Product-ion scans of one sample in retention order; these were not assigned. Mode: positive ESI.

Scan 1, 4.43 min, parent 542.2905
peak 111.113 5; peak 119.087 11; peak 127.110 11; peak 143.109 5; peak 155.066 5; peak 162.111 100; peak 165.090 5; peak 208.139 5; peak 233.055 6; peak 303.193 6; peak 337.102 7; peak 381.187 6; peak 388.276 6; peak 483.225 10; peak 486.331 7; peak 507.381 7; peak 509.339 6; peak 525.363 6; peak 539.304 10; peak 539.352 15; peak 540.385 10; peak 542.285 35.

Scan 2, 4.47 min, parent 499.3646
peak 99.038 10; peak 112.087 47; peak 113.087 9; peak 135.077 12; peak 139.114 15; peak 147.085 8; peak 165.092 14; peak 183.096 11; peak 291.160 11; peak 334.096 9; peak 337.095 8; peak 405.187 16; peak 436.904 12; peak 442.297 10; peak 465.312 8; peak 481.311 35; peak 482.323 26; peak 496.332 22; peak 497.210 9; peak 497.283 9; peak 497.342 29; peak 499.363 100.

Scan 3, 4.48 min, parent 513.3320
peak 99.042 5; peak 143.108 5; peak 149.099 5; peak 155.085 6; peak 159.119 6; peak 166.086 5; peak 245.154 6; peak 249.164 6; peak 277.210 5; peak 388.282 7; peak 461.272 5; peak 466.323 5; peak 477.299 5; peak 478.248 5; peak 492.344 7; peak 494.359 5; peak 495.324 21; peak 510.362 8; peak 511.256 6; peak 511.320 6; peak 511.366 8; peak 513.333 100.

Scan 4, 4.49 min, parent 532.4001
peak 81.070 4; peak 118.086 7; peak 125.058 6; peak 126.064 4; peak 127.075 5; peak 158.117 5; peak 171.101 5; peak 183.099 4; peak 185.135 4; peak 187.148 4; peak 228.175 4; peak 239.103 4; peak 266.069 4; peak 293.173 4; peak 374.301 4; peak 497.276 4; peak 511.318 6; peak 529.307 5; peak 529.391 4; peak 530.313 8; peak 530.369 7; peak 532.399 100.

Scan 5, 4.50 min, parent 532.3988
peak 89.021 6; peak 121.100 6; peak 143.105 6; peak 204.099 6; peak 207.132 6; peak 219.041 6; peak 268.175 7; peak 305.187 7; peak 308.267 7; peak 338.224 6; peak 369.195 8; peak 403.775 6; peak 422.256 6; peak 495.212 6; peak 511.322 8; peak 516.364 6; peak 529.294 7; peak 529.358 6; peak 529.409 6; peak 530.321 7; peak 530.361 9; peak 532.401 100.

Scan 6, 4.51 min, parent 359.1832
peak 83.086 5; peak 91.052 9; peak 99.016 5; peak 105.033 13; peak 125.025 4; peak 125.094 4; peak 163.075 100; peak 164.074 7; peak 165.069 4; peak 167.017 4; peak 171.100 4; peak 203.081 4; peak 215.122 4; peak 217.045 3; peak 259.105 5; peak 259.132 5; peak 312.201 6; peak 322.201 6; peak 328.735 4; peak 349.091 4; peak 357.322 4; peak 359.184 44.

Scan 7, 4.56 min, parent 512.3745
peak 202.146 5; peak 212.153 6; peak 249.101 6; peak 360.264 5; peak 440.304 5; peak 450.343 8; peak 451.339 6; peak 453.315 16; peak 454.315 6; peak 455.316 5; peak 465.359 8; peak 476.353 25; peak 477.353 8; peak 492.329 5; peak 494.363 50; peak 495.326 18; peak 495.369 21; peak 509.312 7; peak 509.352 6; peak 510.309 5; peak 510.359 12; peak 512.373 100.

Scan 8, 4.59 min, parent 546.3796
peak 141.092 14; peak 149.103 5; peak 154.122 9; peak 159.098 7; peak 172.135 20; peak 335.198 4; peak 335.237 4; peak 337.105 28; peak 338.108 16; peak 353.249 4; peak 388.285 100; peak 389.285 27; peak 458.323 9; peak 510.355 5; peak 525.318 5; peak 528.370 28; peak 529.370 13; peak 543.345 7; peak 543.388 5; peak 544.321 10; peak 544.396 9; peak 546.379 58.

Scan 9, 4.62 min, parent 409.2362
peak 83.008 4; peak 88.044 4; peak 114.067 4; peak 150.026 4; peak 183.105 6; peak 209.083 6; peak 247.134 5; peak 247.918 4; peak 278.329 4; peak 294.227 7; peak 300.086 4; peak 310.213 4; peak 329.218 4; peak 332.145 4; peak 336.057 4; peak 351.214 4; peak 369.013 4; peak 376.225 4; peak 390.269 4; peak 394.484 5; peak 407.235 11; peak 409.238 100.

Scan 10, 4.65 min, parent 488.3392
peak 97.064 2; peak 133.102 3; peak 134.063 2; peak 143.098 2; peak 145.102 4; peak 180.108 3; peak 187.143 3; peak 189.109 2; peak 371.255 2; peak 388.282 7; peak 389.285 3; peak 452.321 3; peak 453.246 3; peak 453.317 4; peak 458.314 3; peak 459.328 4; peak 470.328 6; peak 471.320 4; peak 472.310 2; peak 486.247 3; peak 486.325 6; peak 488.336 100.

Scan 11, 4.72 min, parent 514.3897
peak 133.097 2; peak 139.076 3; peak 181.124 3; peak 255.211 3; peak 269.133 8; peak 270.141 3; peak 293.178 3; peak 319.245 2; peak 424.326 12; peak 425.327 6; peak 443.314 3; peak 469.269 3; peak 477.284 4; peak 478.373 6; peak 495.276 3; peak 496.375 6; peak 511.328 5; peak 511.372 3; peak 512.243 3; peak 512.274 3; peak 512.367 6; peak 514.390 100.

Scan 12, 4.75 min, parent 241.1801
peak 81.068 5; peak 83.047 3; peak 97.100 1; peak 105.035 2; peak 107.083 4; peak 111.046 1; peak 111.082 2; peak 112.120 1; peak 121.099 5; peak 123.115 11; peak 129.056 2; peak 135.085 2; peak 141.127 22; peak 142.130 6; peak 161.130 2; peak 163.151 3; peak 177.165 5; peak 181.161 16; peak 182.161 5; peak 195.172 2; peak 223.167 2; peak 241.181 100.

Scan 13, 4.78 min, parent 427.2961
peak 133.105 4; peak 264.192 5; peak 285.188 4; peak 287.197 4; peak 311.215 4; peak 337.260 5; peak 349.267 4; peak 361.245 3; peak 365.302 4; peak 366.278 5; peak 373.268 6; peak 391.273 5; peak 407.328 4; peak 409.239 6; peak 409.286 83; peak 410.230 5; peak 410.285 30; peak 411.289 4; peak 411.359 5; peak 413.300 4; peak 425.329 6; peak 427.297 100.

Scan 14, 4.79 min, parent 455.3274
peak 100.073 2; peak 121.067 2; peak 165.090 2; peak 177.139 3; peak 183.137 2; peak 212.173 2; peak 214.122 2; peak 260.136 2; peak 269.187 2; peak 291.058 2; peak 310.924 2; peak 326.278 3; peak 385.102 2; peak 393.330 2; peak 419.303 3; peak 423.295 2; peak 437.320 12; peak 438.258 2; peak 438.325 7; peak 453.189 4; peak 453.293 2; peak 455.328 100.

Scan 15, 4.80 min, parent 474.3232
peak 112.074 7; peak 118.078 7; peak 135.118 6; peak 149.095 8; peak 153.089 8; peak 166.125 6; peak 173.129 8; peak 238.161 7; peak 284.203 9; peak 317.146 6; peak 320.181 6; peak 335.192 7; peak 410.292 6; peak 413.290 6; peak 420.294 9; peak 421.282 9; peak 437.332 10; peak 439.282 11; peak 456.306 25; peak 457.268 7; peak 458.317 8; peak 474.322 100.

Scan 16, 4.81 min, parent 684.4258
peak 107.048 14; peak 179.104 7; peak 190.124 41; peak 253.196 9; peak 296.165 86; peak 297.115 7; peak 297.165 44; peak 351.198 10; peak 355.189 7; peak 367.141 7; peak 374.296 9; peak 385.198 8; peak 405.072 8; peak 469.291 10; peak 534.340 8; peak 601.272 9; peak 668.387 9; peak 681.356 7; peak 681.441 8; peak 682.331 9; peak 682.500 12; peak 684.423 100.

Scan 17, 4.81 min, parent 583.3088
peak 123.077 4; peak 125.098 3; peak 149.134 3; peak 162.056 3; peak 172.132 4; peak 197.077 4; peak 203.153 3; peak 213.091 4; peak 227.126 6; peak 267.155 11; peak 310.961 4; peak 337.121 4; peak 343.123 3; peak 388.289 3; peak 395.202 16; peak 409.215 7; peak 424.200 4; peak 580.368 10; peak 580.405 6; peak 581.299 6; peak 581.366 12; peak 583.311 100.

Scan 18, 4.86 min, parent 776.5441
peak 147.117 16; peak 199.147 15; peak 201.052 14; peak 227.156 11; peak 249.175 10; peak 290.150 10; peak 307.241 11; peak 337.100 13; peak 359.210 14; peak 387.259 10; peak 389.289 13; peak 443.221 11; peak 461.234 14; peak 465.271 15; peak 695.503 64; peak 696.524 18; peak 697.517 10; peak 723.507 22; peak 741.509 24; peak 742.515 24; peak 773.519 11; peak 776.541 100.

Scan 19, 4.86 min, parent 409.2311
peak 85.099 29; peak 100.047 39; peak 111.081 29; peak 112.075 36; peak 163.108 28; peak 169.098 29; peak 173.019 31; peak 179.124 26; peak 183.124 40; peak 211.148 28; peak 231.136 37; peak 257.047 100; peak 308.057 27; peak 308.132 27; peak 323.246 35; peak 371.219 36; peak 375.312 35; peak 390.263 32; peak 391.269 37; peak 407.203 62; peak 407.235 74; peak 407.309 47.

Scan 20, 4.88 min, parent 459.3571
peak 127.078 30; peak 135.118 29; peak 159.121 25; peak 163.113 29; peak 184.213 26; peak 195.136 54; peak 251.172 30; peak 308.244 24; peak 357.281 32; peak 372.094 26; peak 372.162 24; peak 412.319 85; peak 413.300 53; peak 413.335 34; peak 425.301 100; peak 429.349 95; peak 440.373 26; peak 441.318 27; peak 442.331 87; peak 457.253 38; peak 457.319 57; peak 457.376 75.

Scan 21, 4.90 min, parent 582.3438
peak 137.041 9; peak 149.055 10; peak 165.052 13; peak 167.074 10; peak 178.084 9; peak 179.073 8; peak 194.083 12; peak 201.166 12; peak 221.152 10; peak 245.156 8; peak 267.155 9; peak 337.112 10; peak 353.238 8; peak 388.288 30; peak 565.348 8; peak 579.305 20; peak 579.356 35; peak 579.412 7; peak 580.274 7; peak 580.358 23; peak 580.439 8; peak 582.345 100.

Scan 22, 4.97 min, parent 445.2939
peak 109.100 4; peak 138.054 4; peak 159.118 4; peak 161.099 4; peak 187.153 5; peak 195.114 4; peak 209.137 4; peak 211.113 4; peak 251.143 11; peak 267.169 5; peak 283.171 7; peak 284.178 12; peak 285.189 4; peak 381.276 6; peak 391.263 4; peak 409.272 17; peak 410.274 6; peak 411.226 4; peak 427.286 100; peak 428.286 27; peak 429.289 7; peak 430.279 4.

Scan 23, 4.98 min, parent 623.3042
peak 127.120 6; peak 138.051 11; peak 209.078 16; peak 210.084 6; peak 233.079 9; peak 307.186 9; peak 310.204 6; peak 337.105 21; peak 338.107 6; peak 385.133 9; peak 456.988 6; peak 485.259 6; peak 566.590 6; peak 588.362 6; peak 598.928 6; peak 607.333 7; peak 620.383 9; peak 620.428 9; peak 620.480 8; peak 621.285 11; peak 621.407 17; peak 623.304 100.

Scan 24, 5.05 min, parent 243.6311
peak 85.099 10; peak 121.063 12; peak 127.144 10; peak 131.973 15; peak 138.063 12; peak 156.993 13; peak 158.113 11; peak 174.980 12; peak 184.096 13; peak 195.114 11; peak 197.015 10; peak 203.049 12; peak 207.096 10; peak 207.170 14; peak 217.155 10; peak 220.168 11; peak 223.119 43; peak 228.152 11; peak 228.975 13; peak 231.109 12; peak 232.121 100; peak 241.130 10.

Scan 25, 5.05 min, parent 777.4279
peak 147.116 4; peak 165.124 4; peak 197.133 4; peak 199.146 3; peak 229.157 3; peak 307.245 5; peak 325.254 42; peak 326.254 11; peak 333.109 4; peak 335.227 3; peak 353.248 14; peak 371.258 95; peak 372.260 29; peak 373.271 4; peak 389.172 100; peak 389.269 77; peak 390.171 14; peak 390.272 22; peak 391.279 5; peak 411.252 4; peak 437.192 5; peak 775.466 4.

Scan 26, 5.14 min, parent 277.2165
peak 79.052 9; peak 81.069 15; peak 85.054 8; peak 93.071 18; peak 107.089 10; peak 109.065 9; peak 119.087 8; peak 121.102 9; peak 125.096 7; peak 133.099 7; peak 149.135 7; peak 151.116 9; peak 161.131 11; peak 163.113 7; peak 163.158 8; peak 165.136 10; peak 177.137 8; peak 191.140 12; peak 217.156 9; peak 245.162 11; peak 259.200 18; peak 277.218 100.

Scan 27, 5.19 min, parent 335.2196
peak 95.090 1; peak 145.102 1; peak 149.062 3; peak 150.065 1; peak 151.095 1; peak 173.134 1; peak 221.117 1; peak 276.230 1; peak 287.112 1; peak 294.241 1; peak 301.221 1; peak 304.345 1; peak 306.215 1; peak 317.228 1; peak 319.229 1; peak 333.206 1; peak 335.220 100.

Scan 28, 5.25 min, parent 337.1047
peak 335.218 17; peak 337.105 100.

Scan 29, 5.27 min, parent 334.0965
peak 105.033 13; peak 149.059 100; peak 150.063 15; peak 179.002 2; peak 215.021 3; peak 334.097 22.

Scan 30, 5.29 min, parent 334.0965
peak 105.033 9; peak 149.059 100; peak 150.062 13; peak 197.012 3; peak 215.023 2; peak 334.097 21.

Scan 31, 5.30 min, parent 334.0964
peak 105.033 12; peak 149.059 100; peak 150.063 15; peak 197.013 3; peak 215.022 3; peak 334.097 24.

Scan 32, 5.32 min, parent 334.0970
peak 105.032 10; peak 149.059 100; peak 150.063 14; peak 197.012 2; peak 334.097 15.

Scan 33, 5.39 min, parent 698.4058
peak 211.078 7; peak 229.110 5; peak 239.075 5; peak 250.086 5; peak 263.106 8; peak 275.107 8; peak 292.134 13; peak 310.145 23; peak 311.133 7; peak 337.103 6; peak 381.117 5; peak 381.265 9; peak 442.714 5; peak 593.291 10; peak 652.319 10; peak 675.341 11; peak 680.390 12; peak 681.399 12; peak 695.340 5; peak 695.473 7; peak 696.485 14; peak 698.404 100.

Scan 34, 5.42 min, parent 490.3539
peak 98.058 4; peak 99.078 4; peak 107.083 4; peak 125.090 6; peak 132.047 4; peak 143.106 5; peak 145.099 6; peak 147.118 4; peak 149.095 4; peak 209.154 5; peak 259.213 4; peak 295.167 4; peak 303.183 4; peak 331.271 5; peak 335.183 4; peak 437.302 4; peak 455.311 9; peak 455.352 5; peak 472.347 7; peak 473.324 6; peak 487.302 7; peak 490.351 100.

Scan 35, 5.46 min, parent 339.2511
peak 337.105 100; peak 337.236 13; peak 339.251 93.

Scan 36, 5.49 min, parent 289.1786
peak 81.067 8; peak 95.084 8; peak 97.067 7; peak 119.085 6; peak 121.110 10; peak 129.055 8; peak 137.125 8; peak 167.038 4; peak 172.119 8; peak 174.062 7; peak 179.181 7; peak 184.963 7; peak 193.926 5; peak 207.103 6; peak 209.062 6; peak 213.106 12; peak 221.115 7; peak 228.171 5; peak 234.106 10; peak 243.150 8; peak 258.163 9; peak 289.180 100.

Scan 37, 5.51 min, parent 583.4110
peak 147.120 2; peak 178.124 5; peak 179.126 2; peak 196.134 100; peak 197.135 12; peak 198.116 2; peak 198.138 3; peak 267.155 4; peak 337.101 4; peak 338.102 3; peak 371.216 2; peak 388.285 28; peak 389.290 11; peak 568.432 2; peak 581.357 3; peak 581.398 2; peak 583.407 22.

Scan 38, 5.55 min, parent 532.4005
peak 119.086 4; peak 121.100 3; peak 149.093 3; peak 159.115 4; peak 242.283 3; peak 245.140 3; peak 317.176 4; peak 374.307 100; peak 375.306 18; peak 425.319 4; peak 430.339 3; peak 431.340 3; peak 444.356 5; peak 497.380 3; peak 511.356 3; peak 514.391 25; peak 515.388 10; peak 516.390 3; peak 529.363 9; peak 530.355 8; peak 530.405 6; peak 532.399 96.

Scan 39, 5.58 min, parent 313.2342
peak 81.068 4; peak 95.085 2; peak 105.033 9; peak 109.099 2; peak 149.060 83; peak 150.063 4; peak 179.145 2; peak 183.140 2; peak 279.237 2; peak 293.210 6; peak 295.231 4; peak 296.231 4; peak 296.302 3; peak 313.235 100.

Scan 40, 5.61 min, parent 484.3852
peak 85.104 6; peak 89.059 24; peak 117.092 9; peak 133.086 26; peak 141.165 8; peak 163.115 6; peak 177.117 13; peak 221.155 8; peak 229.216 8; peak 283.128 6; peak 295.227 8; peak 309.259 8; peak 311.253 15; peak 327.201 16; peak 467.286 9; peak 467.358 100; peak 468.352 14; peak 469.360 9; peak 481.279 8; peak 481.327 15; peak 482.307 16; peak 484.385 75.

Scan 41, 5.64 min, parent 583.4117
peak 122.062 9; peak 126.096 7; peak 158.082 15; peak 163.035 9; peak 167.068 8; peak 176.091 9; peak 195.090 12; peak 313.273 50; peak 422.303 10; peak 440.322 27; peak 441.318 10; peak 458.327 100; peak 459.333 52; peak 460.338 7; peak 503.394 7; peak 514.302 7; peak 532.305 23; peak 533.312 7; peak 565.409 8; peak 580.358 14; peak 581.363 13; peak 583.412 89.

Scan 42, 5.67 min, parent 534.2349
peak 105.034 3; peak 149.059 100; peak 150.063 8; peak 159.119 2; peak 193.086 17; peak 194.090 3; peak 201.173 2; peak 206.157 2; peak 307.117 24; peak 308.123 6; peak 351.145 9; peak 352.151 3; peak 374.307 41; peak 375.309 13; peak 430.338 4; peak 514.398 5; peak 515.328 3; peak 531.252 2; peak 531.316 4; peak 531.365 13; peak 532.370 12; peak 532.404 16.

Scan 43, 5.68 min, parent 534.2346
peak 105.033 5; peak 147.119 4; peak 149.058 100; peak 150.060 13; peak 193.086 22; peak 307.116 33; peak 308.119 8; peak 351.149 6; peak 374.271 8; peak 374.308 61; peak 375.305 11; peak 415.284 4; peak 424.320 4; peak 431.328 4; peak 444.353 8; peak 445.347 7; peak 498.264 4; peak 514.395 11; peak 531.280 5; peak 531.368 18; peak 532.401 42; peak 534.230 5.

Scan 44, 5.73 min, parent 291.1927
peak 99.078 5; peak 107.082 5; peak 111.113 7; peak 120.922 4; peak 137.090 5; peak 147.115 5; peak 149.095 5; peak 149.138 4; peak 151.091 12; peak 159.073 6; peak 169.077 5; peak 194.952 7; peak 225.110 4; peak 239.117 6; peak 247.182 5; peak 258.160 5; peak 261.132 6; peak 272.073 4; peak 275.147 5; peak 275.198 12; peak 289.251 5; peak 291.193 100.

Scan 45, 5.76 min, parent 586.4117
peak 121.100 7; peak 125.061 7; peak 143.105 18; peak 186.131 9; peak 242.102 7; peak 243.157 9; peak 277.224 8; peak 291.186 8; peak 293.064 8; peak 313.272 7; peak 390.303 10; peak 426.258 7; peak 486.286 7; peak 525.295 7; peak 550.398 7; peak 552.373 10; peak 583.288 8; peak 583.427 19; peak 583.466 10; peak 584.400 13; peak 584.432 17; peak 586.414 100.

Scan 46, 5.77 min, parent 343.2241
peak 79.053 2; peak 105.032 14; peak 106.025 2; peak 107.082 3; peak 127.112 2; peak 129.054 4; peak 147.118 3; peak 150.056 2; peak 159.096 4; peak 163.075 87; peak 164.081 10; peak 179.072 2; peak 187.151 2; peak 217.154 3; peak 325.930 4; peak 326.213 3; peak 327.180 3; peak 328.290 3; peak 334.094 2; peak 341.279 3; peak 341.349 4; peak 343.225 100.

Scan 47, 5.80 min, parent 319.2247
peak 81.069 8; peak 95.087 3; peak 107.082 7; peak 121.099 3; peak 145.103 3; peak 149.053 3; peak 150.065 3; peak 151.104 3; peak 157.102 4; peak 179.108 3; peak 193.122 3; peak 224.982 2; peak 225.172 3; peak 261.228 2; peak 282.180 2; peak 284.172 3; peak 291.922 3; peak 300.206 3; peak 301.209 18; peak 306.700 3; peak 317.208 6; peak 319.225 100.

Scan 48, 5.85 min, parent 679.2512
peak 273.152 2; peak 307.137 2; peak 335.217 3; peak 337.105 100; peak 338.112 21; peak 339.112 3; peak 365.136 96; peak 366.142 18; peak 367.143 6; peak 647.452 2; peak 676.397 4; peak 676.462 2; peak 677.376 2; peak 677.428 3.

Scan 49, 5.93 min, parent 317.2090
peak 105.033 3; peak 149.060 20; peak 150.062 3; peak 264.162 1; peak 269.157 1; peak 277.217 1; peak 315.193 1; peak 317.210 100.

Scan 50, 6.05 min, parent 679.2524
peak 337.104 37; peak 337.205 3; peak 338.110 7; peak 365.137 100; peak 366.139 23; peak 367.148 2.

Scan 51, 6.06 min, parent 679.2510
peak 337.106 36; peak 338.109 7; peak 365.136 100; peak 366.138 22; peak 367.141 3.

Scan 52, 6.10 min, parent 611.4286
peak 89.059 5; peak 133.087 4; peak 166.092 4; peak 177.111 3; peak 267.160 2; peak 317.209 100; peak 318.212 17; peak 319.221 2; peak 608.018 2; peak 608.370 5; peak 608.713 5; peak 609.049 3.

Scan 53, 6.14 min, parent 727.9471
peak 85.100 2; peak 89.058 11; peak 121.067 5; peak 133.085 16; peak 144.076 3; peak 165.094 3; peak 166.089 4; peak 177.112 9; peak 199.124 2; peak 221.138 5; peak 243.155 4; peak 247.207 7; peak 265.164 3; peak 291.230 7; peak 684.392 2; peak 716.451 4; peak 716.949 6; peak 724.416 3; peak 724.958 64; peak 725.461 64; peak 725.959 24; peak 727.939 100.

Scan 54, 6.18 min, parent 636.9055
peak 87.042 7; peak 89.059 23; peak 133.087 33; peak 165.088 11; peak 177.112 15; peak 210.120 6; peak 221.137 6; peak 243.151 7; peak 247.206 6; peak 291.230 12; peak 337.105 34; peak 338.107 9; peak 375.197 7; peak 565.322 7; peak 625.914 17; peak 626.412 6; peak 628.392 19; peak 628.891 19; peak 629.393 6; peak 634.433 24; peak 634.927 18; peak 636.905 100.

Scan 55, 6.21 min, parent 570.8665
peak 89.058 33; peak 133.085 60; peak 144.077 26; peak 165.089 21; peak 177.112 19; peak 188.103 15; peak 232.133 16; peak 291.233 18; peak 309.193 14; peak 442.353 15; peak 499.280 33; peak 499.781 17; peak 562.353 59; peak 562.859 18; peak 567.219 42; peak 567.430 15; peak 568.222 88; peak 568.389 19; peak 568.439 18; peak 569.224 24; peak 569.316 18; peak 570.861 100.

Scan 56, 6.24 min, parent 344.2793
peak 76.037 30; peak 83.084 8; peak 95.083 4; peak 97.099 5; peak 99.106 2; peak 105.032 19; peak 106.037 6; peak 121.101 6; peak 125.095 2; peak 135.118 5; peak 136.078 2; peak 147.119 2; peak 163.075 100; peak 164.078 9; peak 172.090 3; peak 326.172 2; peak 326.215 3; peak 326.270 31; peak 327.266 13; peak 328.091 3; peak 342.266 4; peak 344.283 8.

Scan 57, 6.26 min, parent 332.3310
peak 91.053 12; peak 92.056 1; peak 97.066 1; peak 110.096 1; peak 119.076 1; peak 121.102 1; peak 127.116 1; peak 141.120 1; peak 149.028 1; peak 149.059 29; peak 150.066 2; peak 175.149 1; peak 195.089 1; peak 214.158 1; peak 240.267 25; peak 241.273 3; peak 277.256 1; peak 290.938 1; peak 297.189 1; peak 314.264 1; peak 315.126 1; peak 332.332 100.

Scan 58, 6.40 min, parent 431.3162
peak 113.060 6; peak 131.084 2; peak 147.117 3; peak 157.101 2; peak 159.116 2; peak 161.133 8; peak 201.164 3; peak 213.164 2; peak 253.195 16; peak 254.199 3; peak 271.206 72; peak 272.209 14; peak 283.242 2; peak 355.264 7; peak 356.269 2; peak 395.293 1; peak 413.306 50; peak 414.309 10; peak 415.311 2; peak 431.317 100.

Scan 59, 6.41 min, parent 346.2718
peak 85.060 2; peak 97.098 2; peak 105.031 6; peak 119.088 2; peak 129.118 2; peak 145.106 3; peak 157.108 2; peak 163.076 11; peak 164.075 11; peak 179.118 3; peak 179.144 14; peak 227.169 2; peak 248.175 2; peak 249.185 3; peak 251.135 3; peak 263.245 3; peak 275.173 2; peak 293.205 4; peak 309.278 3; peak 313.254 3; peak 315.728 2; peak 346.272 100.

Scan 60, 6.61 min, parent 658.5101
peak 85.101 3; peak 89.059 18; peak 90.062 1; peak 97.100 1; peak 99.117 1; peak 113.132 2; peak 117.090 1; peak 127.148 2; peak 131.068 1; peak 133.086 17; peak 177.112 6; peak 183.211 2; peak 221.137 2; peak 271.264 2; peak 315.288 1; peak 355.281 4; peak 459.286 2; peak 597.466 1; peak 641.483 16; peak 642.488 7; peak 643.498 1; peak 658.511 100.

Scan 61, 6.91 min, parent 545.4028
peak 89.057 1; peak 121.104 1; peak 123.081 1; peak 157.099 1; peak 179.156 1; peak 191.106 1; peak 219.132 1; peak 225.163 1; peak 227.190 1; peak 229.147 1; peak 267.119 1; peak 315.194 1; peak 331.229 1; peak 335.200 2; peak 345.181 1; peak 414.766 1; peak 424.351 1; peak 457.316 1; peak 542.398 1; peak 543.334 3; peak 543.389 5; peak 545.402 100.

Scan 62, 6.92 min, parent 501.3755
peak 89.059 1; peak 205.150 1; peak 296.205 1; peak 409.308 1; peak 442.320 1; peak 443.322 1; peak 457.335 1; peak 485.399 1; peak 498.275 2; peak 498.322 1; peak 498.353 2; peak 499.145 1; peak 499.306 1; peak 499.375 33; peak 501.377 100.

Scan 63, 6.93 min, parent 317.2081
peak 105.032 17; peak 112.117 2; peak 126.968 2; peak 149.012 2; peak 149.060 100; peak 150.029 2; peak 150.063 21; peak 155.905 3; peak 158.089 3; peak 175.152 4; peak 181.074 4; peak 188.108 2; peak 213.144 3; peak 230.136 3; peak 231.027 3; peak 265.172 6; peak 268.067 3; peak 317.209 98.

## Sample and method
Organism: Homo sapiens
MS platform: maXis
Sample: material: feces
Data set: Danone fermentation study
